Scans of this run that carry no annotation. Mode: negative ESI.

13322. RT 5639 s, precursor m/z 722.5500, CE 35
strong (>30%): 661.6082 662.5795

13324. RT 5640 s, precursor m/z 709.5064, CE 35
strong (>30%): 659.5716

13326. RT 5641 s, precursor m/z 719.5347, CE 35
strong (>30%): 660.5670 661.6239

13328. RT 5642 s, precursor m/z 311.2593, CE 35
strong (>30%): 293.2859
medium (5-30%): 169.0636 183.0264

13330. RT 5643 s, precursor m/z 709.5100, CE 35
strong (>30%): 659.5967

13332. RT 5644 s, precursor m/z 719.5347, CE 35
strong (>30%): 660.6442 661.6185
medium (5-30%): 659.7440

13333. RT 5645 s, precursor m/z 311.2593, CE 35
strong (>30%): 293.2919
medium (5-30%): 169.0908 183.0323

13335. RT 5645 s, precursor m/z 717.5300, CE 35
strong (>30%): 253.2379 281.2426 283.3254 255.2337
medium (5-30%): 480.3614 254.2616 452.3634 284.3512 256.3142
weak (<5%): 481.4558

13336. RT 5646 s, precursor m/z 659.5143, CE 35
strong (>30%): 421.4323 588.4952 449.4534 570.6072
medium (5-30%): 623.1288 403.4415 641.2139 523.3481 333.3438 605.1941 297.3085 355.8719 435.2678 564.2247 643.3490 255.1589 475.3763
weak (<5%): 395.3615 641.8240 623.9030

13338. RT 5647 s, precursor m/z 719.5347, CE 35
strong (>30%): 660.6454 661.5934
medium (5-30%): 659.7394

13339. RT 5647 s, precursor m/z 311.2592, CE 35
strong (>30%): 293.2759
medium (5-30%): 169.0307 183.0436

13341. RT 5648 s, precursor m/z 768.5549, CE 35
strong (>30%): 305.3181 283.3562
medium (5-30%): 306.2944 480.4122
weak (<5%): 284.3340 481.3962

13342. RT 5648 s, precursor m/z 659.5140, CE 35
strong (>30%): 588.6834 570.4805 449.4822
medium (5-30%): 405.1957 624.0577 641.5865 583.4973 496.5089 589.8517 622.2080 560.3333
weak (<5%): 420.9354 410.9413 434.9030 280.8892

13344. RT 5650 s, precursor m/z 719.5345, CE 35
strong (>30%): 659.5811

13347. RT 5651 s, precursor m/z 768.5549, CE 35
strong (>30%): 305.2725 283.2312 306.3124
medium (5-30%): 307.2733 480.3077 284.3177 481.3719

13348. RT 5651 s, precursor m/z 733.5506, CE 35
strong (>30%): 673.5732
weak (<5%): 646.4193

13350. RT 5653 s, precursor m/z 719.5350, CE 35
strong (>30%): 659.5609

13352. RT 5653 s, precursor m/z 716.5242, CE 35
strong (>30%): 253.2860 281.2286 283.3104
medium (5-30%): 480.4702 452.3032

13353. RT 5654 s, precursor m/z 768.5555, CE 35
strong (>30%): 305.3064 283.3132
medium (5-30%): 480.3368 481.3890
weak (<5%): 281.1945

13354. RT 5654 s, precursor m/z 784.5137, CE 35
strong (>30%): 697.4660 698.4776
medium (5-30%): 417.2864 454.2825 419.3333
weak (<5%): 281.3188 415.2631 435.3964 716.5376 279.2884

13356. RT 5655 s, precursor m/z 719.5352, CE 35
strong (>30%): 659.5757

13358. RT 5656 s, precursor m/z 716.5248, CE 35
strong (>30%): 253.2679 281.2800 283.3391
medium (5-30%): 255.3146 480.3707 452.3221

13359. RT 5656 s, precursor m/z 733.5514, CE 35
strong (>30%): 673.5950
weak (<5%): 645.5291

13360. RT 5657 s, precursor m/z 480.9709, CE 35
strong (>30%): 281.0696 331.1028 169.0060
medium (5-30%): 219.0318 463.4963 445.4035 255.2991 282.1503 436.1147
weak (<5%): 409.4433 444.2516 462.2616

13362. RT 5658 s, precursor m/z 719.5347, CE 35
strong (>30%): 659.5963
weak (<5%): 660.6342

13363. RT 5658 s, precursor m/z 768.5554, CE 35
strong (>30%): 305.3404 283.3388
medium (5-30%): 307.3807 480.4063
weak (<5%): 700.5185

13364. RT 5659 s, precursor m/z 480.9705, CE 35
strong (>30%): 281.1305 331.1275 168.9502
medium (5-30%): 219.0220 436.9367 434.0185 463.4319 444.1648
weak (<5%): 231.2217 445.5150 413.1624 282.0979 465.3385 331.9128 406.7854 408.4433

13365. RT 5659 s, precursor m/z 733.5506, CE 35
strong (>30%): 673.5886
medium (5-30%): 645.4462
weak (<5%): 672.6149

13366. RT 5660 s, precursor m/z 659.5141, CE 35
strong (>30%): 421.3226 588.4921 570.5821 449.4547
medium (5-30%): 403.4272 622.5372 511.3638 639.8740 339.2104 526.7297 643.4009 623.3235 375.3817 543.2722 409.4357 209.2102 641.5073
weak (<5%): 626.3216 624.4124 378.2973 612.3178 615.2167 417.3603 590.9421 571.6920 609.2737 489.4697 227.2894 595.7833

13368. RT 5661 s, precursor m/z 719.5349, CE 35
strong (>30%): 659.6087
medium (5-30%): 660.5280

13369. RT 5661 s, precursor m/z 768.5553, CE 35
strong (>30%): 305.2724
medium (5-30%): 480.4733 307.3154 281.2927 700.4610

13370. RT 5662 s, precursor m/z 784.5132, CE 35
strong (>30%): 697.4225 454.1745
medium (5-30%): 748.4543 417.3689
weak (<5%): 419.3381 415.4392

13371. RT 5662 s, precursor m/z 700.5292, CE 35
strong (>30%): 281.2621
medium (5-30%): 436.3796
weak (<5%): 279.2863

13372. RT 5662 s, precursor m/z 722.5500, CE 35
strong (>30%): 661.6094
medium (5-30%): 662.5889

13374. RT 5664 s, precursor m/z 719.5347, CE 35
strong (>30%): 659.6330
weak (<5%): 660.5214

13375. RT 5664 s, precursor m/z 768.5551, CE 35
strong (>30%): 305.3647 283.3300
medium (5-30%): 480.3652 700.5482 281.3179

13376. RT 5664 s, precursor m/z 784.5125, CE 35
strong (>30%): 454.2275 697.5844
medium (5-30%): 696.9561 748.6062 417.2299 419.1751 415.2396
weak (<5%): 439.2056

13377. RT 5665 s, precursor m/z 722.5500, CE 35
strong (>30%): 661.5684
medium (5-30%): 662.7037

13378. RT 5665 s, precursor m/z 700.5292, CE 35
strong (>30%): 281.2457
medium (5-30%): 436.3633
weak (<5%): 418.4723

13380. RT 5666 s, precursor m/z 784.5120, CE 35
strong (>30%): 697.4162 454.1935
medium (5-30%): 748.4561 417.3887
weak (<5%): 415.3225 435.3361 419.4247 279.3002

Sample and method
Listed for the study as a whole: food metagenome, blank sample
MS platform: LTQ-FT (Thermo Fisher Scientific)
Sample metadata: organism: food metagenome; food: Cheeses (processed)
Title: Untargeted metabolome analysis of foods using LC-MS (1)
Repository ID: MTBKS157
